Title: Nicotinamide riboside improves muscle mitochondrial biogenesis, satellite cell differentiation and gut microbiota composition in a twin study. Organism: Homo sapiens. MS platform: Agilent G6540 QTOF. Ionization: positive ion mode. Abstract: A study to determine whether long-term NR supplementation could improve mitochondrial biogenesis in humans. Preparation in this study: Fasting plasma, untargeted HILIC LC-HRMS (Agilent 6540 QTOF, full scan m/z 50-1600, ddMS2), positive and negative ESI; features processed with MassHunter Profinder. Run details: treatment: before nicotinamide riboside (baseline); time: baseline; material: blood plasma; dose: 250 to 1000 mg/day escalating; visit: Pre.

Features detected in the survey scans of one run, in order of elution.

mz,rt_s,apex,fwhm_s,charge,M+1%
428.337,107,1.1e3,35,-,-
460.279,107,6.3e2,6,-,-
534.313,107,5.5e2,6,-,-
160.075,107,4.8e2,5,-,-
283.175,107,4.5e2,13,-,-
174.126,107,4.5e2,9,-,-
313.328,107,3.7e2,9,-,-
334.136,108,6.0e2,9,-,-
309.298,108,4.6e2,24,-,-
156.113,108,4.1e2,4,-,-
472.372,108,3.8e2,8,-,-
157.169,108,3.7e2,4,-,-
381.337,108,7.0e2,4,-,-
337.319,108,4.3e2,8,-,-
195.148,109,6.3e2,16,-,-
344.230,109,6.2e2,6,-,-
675.674,109,5.5e2,10,-,-
480.309,109,1.3e3,5,-,-
116.107,109,7.8e2,7,-,-
363.310,109,6.5e2,21,-,-
223.218,109,5.2e2,5,-,-
123.055,109,5.1e2,7,-,-
279.169,110,7.8e2,4,-,-
168.123,110,7.7e2,10,-,-
285.298,110,6.9e2,31,-,-
354.337,110,4.2e2,8,-,-
112.051,110,4.0e2,3,-,-
226.083,111,1.4e3,4,-,-
526.269,111,9.9e2,2,-,-
111.055,111,5.9e2,6,-,-
531.221,111,5.4e2,5,-,-
230.138,111,5.1e2,4,-,-
240.202,111,4.8e2,5,-,-
214.180,111,4.2e2,16,-,-
336.320,111,8.4e2,4,-,-
385.345,111,6.0e2,8,-,-
171.148,111,4.9e2,13,-,-
180.088,111,4.9e2,4,-,-
484.409,111,4.0e2,15,-,-
199.180,111,3.7e2,7,-,-
133.062,112,6.1e2,2,-,-
199.127,112,5.7e2,7,-,-
385.350,112,4.9e2,36,-,-
406.202,112,4.4e2,9,-,-
145.133,112,4.1e2,3,-,-
280.242,112,3.8e2,5,-,-
500.274,113,1.4e3,4,1,34
428.385,113,6.0e2,21,-,-
213.197,113,5.2e2,14,-,-
130.050,114,1.5e3,4,-,-
260.069,114,1.4e3,4,-,-
281.090,114,1.2e3,4,-,-
139.050,114,6.2e2,12,-,-
396.358,114,5.6e2,12,-,-
226.107,114,5.4e2,4,-,-
187.145,114,3.9e2,6,-,-
199.083,114,2.0e3,4,-,-
541.369,114,9.9e2,4,-,-
145.985,114,8.1e2,10,-,-
133.077,114,7.4e2,7,-,-
181.071,114,7.1e2,5,-,-
225.126,114,5.2e2,5,-,-
356.193,114,4.8e2,4,-,-
562.350,114,4.7e2,4,-,-
125.089,114,4.6e2,5,-,-
344.228,114,4.2e2,5,-,-
454.292,115,1.5e3,4,1,35
337.143,115,1.1e3,27,-,-
538.351,115,9.3e2,12,-,-
422.349,115,5.3e2,15,-,-
476.273,115,5.1e2,5,-,-
352.320,115,4.5e2,7,-,-
347.315,115,3.8e2,8,-,-
276.196,115,1.1e3,29,-,-
193.142,115,6.1e2,8,-,-
485.359,115,6.0e2,5,-,-
277.198,115,4.9e2,6,-,-
369.346,115,4.9e2,12,-,-
100.051,115,4.7e2,2,-,-
169.133,115,4.3e2,4,-,-
143.154,116,8.8e2,7,-,-
203.063,116,6.8e2,18,-,-
454.369,116,4.3e2,2,-,-
546.259,117,5.8e2,10,-,-
153.138,117,4.1e2,5,-,-
119.089,117,4.0e2,6,-,-
313.155,117,1.1e3,6,-,-
551.211,117,6.1e2,4,-,-
112.039,117,6.0e2,5,-,-
181.170,117,3.8e2,5,-,-
344.205,118,7.5e2,6,-,-
665.460,118,3.9e2,43,-,-
308.295,119,1.9e3,98,-,-
564.248,119,1.1e3,4,1,39
570.261,119,7.9e2,3,1,48
408.178,119,5.8e2,8,-,-
1073.559,119,4.3e2,3,-,-
528.428,119,3.8e2,12,-,-
1051.579,119,9.7e2,3,1,57
172.098,119,7.8e2,21,-,-
